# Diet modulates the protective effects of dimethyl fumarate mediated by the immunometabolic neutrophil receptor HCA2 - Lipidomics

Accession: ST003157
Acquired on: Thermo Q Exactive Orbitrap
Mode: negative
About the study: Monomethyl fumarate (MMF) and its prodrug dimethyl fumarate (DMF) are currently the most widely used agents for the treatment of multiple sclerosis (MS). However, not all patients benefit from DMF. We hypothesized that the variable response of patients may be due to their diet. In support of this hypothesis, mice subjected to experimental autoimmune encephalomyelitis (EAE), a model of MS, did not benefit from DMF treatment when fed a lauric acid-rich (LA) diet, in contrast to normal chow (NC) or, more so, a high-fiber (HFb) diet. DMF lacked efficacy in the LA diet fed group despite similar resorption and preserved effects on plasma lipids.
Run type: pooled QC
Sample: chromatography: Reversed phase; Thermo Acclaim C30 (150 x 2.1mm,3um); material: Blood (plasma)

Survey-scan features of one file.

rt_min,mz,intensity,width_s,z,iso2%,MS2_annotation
2.41,595.288,1.2e6,15,1,-,LPI 18:2; C27H49O12P [M-H]-
2.46,612.330,2.5e7,11,1,8,LPC 22:6; C30H50NO7P [M+HCOO]-
2.46,538.314,1.7e7,13,1,5,
2.46,552.309,1.6e7,11,1,6,C29H47NO7P-
2.46,478.293,4.5e6,11,1,-,C23H45NO7P-
2.46,1057.646,1.6e6,13,-,-,
2.46,1105.647,1.0e6,8,-,-,
2.50,1081.645,1.8e6,8,-,-,
2.50,1155.662,1.4e6,11,-,-,
2.50,556.324,1.1e6,8,-,-,
2.55,588.330,9.3e7,12,1,7,LPC 20:4; C28H50NO7P [M+HCOO]-
2.55,528.308,5.6e7,12,1,5,C27H47NO7P-
2.55,1131.661,7.5e6,11,1,30,
2.55,524.277,3.7e6,13,1,-,LPE 22:6; C27H44NO7P [M-H]-
2.55,1650.992,2.8e6,12,1,53,
2.55,582.283,2.3e6,11,-,-,
2.55,293.179,1.2e6,8,-,-,
2.55,656.317,1.0e6,16,-,-,
2.60,1107.662,2.0e7,13,1,21,
2.60,303.232,3.5e6,15,1,-,
2.60,325.183,1.8e6,17,-,-,
2.60,1175.646,1.6e6,15,-,-,
2.60,1043.611,1.0e6,10,-,-,
2.64,564.330,2.3e8,14,1,6,LPC 18:2; C26H50NO7P [M+HCOO]-
2.64,1083.661,3.5e7,11,1,22,
2.64,500.277,9.3e6,11,1,-,
2.64,279.232,9.0e6,14,1,-,
2.64,1626.990,5.2e6,9,1,54,
2.64,578.345,2.4e6,11,-,-,
2.66,504.309,1.1e8,14,1,5,C25H47NO7P-
2.66,1602.991,7.5e6,11,1,38,
2.66,558.283,5.3e6,14,1,-,
2.66,1019.609,2.1e6,11,1,-,
2.66,2122.315,2.0e6,9,1,62,
2.66,608.356,1.2e6,21,-,-,
2.71,1151.649,2.7e6,16,1,-,
2.71,526.314,1.7e6,19,-,-,
2.71,1670.979,1.5e6,14,1,-,
2.71,564.375,1.2e6,17,-,-,
2.71,996.613,1.1e6,9,-,-,
